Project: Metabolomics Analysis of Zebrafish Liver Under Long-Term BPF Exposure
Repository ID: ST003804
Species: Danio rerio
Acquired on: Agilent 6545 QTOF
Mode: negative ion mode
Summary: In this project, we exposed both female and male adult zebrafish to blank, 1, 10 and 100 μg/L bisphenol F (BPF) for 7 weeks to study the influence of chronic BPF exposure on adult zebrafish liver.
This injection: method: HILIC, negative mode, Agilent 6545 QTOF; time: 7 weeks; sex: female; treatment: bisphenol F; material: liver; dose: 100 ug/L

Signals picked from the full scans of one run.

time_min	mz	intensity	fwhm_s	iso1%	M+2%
0.25	119.0	1.2e4	14	-	-
0.40	119.0	1.1e4	10	-	-
0.56	119.0	1.2e4	5	-	-
0.61	84.0	6.8e2	26	-	-
0.64	249.0	5.3e4	27	2	-
0.68	157.1	5.1e2	10	-	-
0.68	272.9	4.8e2	14	-	-
0.74	336.9	5.6e2	14	-	-
0.74	136.0	4.3e2	20	-	-
0.76	104.0	8.4e2	19	-	-
0.76	169.1	6.7e2	16	-	-
0.78	115.1	6.6e2	30	-	-
0.78	208.9	6.0e2	14	-	-
0.79	166.1	2.5e3	20	-	-
0.79	116.9	1.4e3	18	-	-
0.79	83.0	6.7e2	17	-	-
0.79	97.0	4.8e2	25	-	-
0.79	101.1	4.1e2	16	-	-
0.81	173.0	1.6e3	16	-	-
0.81	77.0	7.8e2	28	-	-
0.83	95.0	1.1e4	31	-	-
0.84	87.0	5.2e2	64	-	-
0.84	171.0	4.9e2	19	-	-
0.88	509.3	4.9e4	5	22	5
0.89	865.5	6.7e4	4	41	11
0.89	484.3	2.7e3	5	24	-
0.89	489.3	1.3e3	7	36	-
0.89	507.3	1.1e3	6	-	-
0.89	525.3	6.6e2	7	-	-
0.89	841.5	5.1e2	4	-	-
0.91	283.3	1.9e4	3	-	-
0.91	311.2	1.9e4	6	13	4
0.91	325.2	1.7e4	6	15	4
0.91	339.2	1.0e4	6	17	5
0.91	747.5	2.4e3	6	36	-
0.91	773.5	2.3e3	6	44	-
0.91	265.1	2.2e3	7	-	-
0.91	473.3	1.6e3	7	28	-
0.91	590.4	1.1e3	6	-	-
0.91	771.5	8.9e2	4	-	-
0.91	309.2	5.5e2	10	-	-
0.91	745.5	5.1e2	4	-	-
0.93	297.2	5.4e3	7	-	-
0.93	253.2	1.4e3	3	-	-
0.93	434.2	1.4e3	6	-	-
0.93	719.5	1.1e3	5	-	-
0.93	497.3	9.4e2	6	31	-
0.93	408.2	8.9e2	6	-	-
0.93	381.3	6.0e2	7	-	-
0.93	383.4	5.5e2	6	-	-
0.93	315.1	5.0e2	5	-	-
0.93	388.2	4.2e2	5	-	-
0.94	327.2	2.8e5	6	13	10
0.94	301.2	3.0e4	3	17	24
0.94	605.4	2.9e3	6	32	-
0.94	331.3	2.2e3	7	27	-
0.94	229.1	1.6e3	5	-	-
0.94	591.4	8.7e2	7	-	-
0.94	355.3	8.4e2	7	-	-
0.94	499.3	8.4e2	8	-	-
0.94	357.3	7.8e2	6	-	-
0.94	362.2	7.5e2	7	-	-
0.94	311.3	6.9e2	6	-	-
0.94	349.3	6.4e2	5	-	-
0.94	337.3	5.6e2	7	-	-
0.94	360.2	4.9e2	5	-	-
0.96	255.2	2.9e5	6	11	1
0.96	281.3	1.7e5	5	13	-
0.96	283.3	1.2e5	5	13	1
0.96	279.2	8.3e4	6	14	-
0.96	881.5	6.4e4	5	39	-
0.96	883.5	5.9e4	5	35	-
0.96	513.3	5.8e4	6	20	-
0.96	834.5	2.3e4	5	42	13
0.96	885.6	1.9e4	6	29	11
0.96	806.5	1.6e4	5	39	17
0.96	879.5	5.3e3	5	43	-
0.96	857.5	4.8e3	5	37	-
0.96	907.5	3.8e3	6	44	-
0.96	305.3	3.7e3	6	18	-
0.96	909.6	2.8e3	6	42	-
0.96	307.3	2.8e3	7	19	-
0.96	859.5	2.3e3	5	42	28
0.96	905.5	1.9e3	6	51	-
0.96	832.5	1.3e3	6	-	-
0.96	267.2	1.1e3	4	-	-
0.96	869.5	8.2e2	8	-	-
0.96	903.5	7.8e2	4	53	-
0.96	820.5	6.8e2	7	-	-
0.96	527.3	6.0e2	7	-	-
0.96	555.3	5.4e2	6	-	-
0.96	271.2	4.3e2	6	-	-
0.98	855.5	1.0e4	5	41	-
0.98	253.2	7.7e3	7	14	-
0.98	277.2	3.3e3	8	19	-
0.98	227.2	2.3e3	8	18	-
0.98	833.5	1.4e3	7	-	-
0.98	241.2	9.8e2	8	-	-
0.98	297.2	8.6e2	6	-	-
0.98	275.2	6.6e2	6	-	-
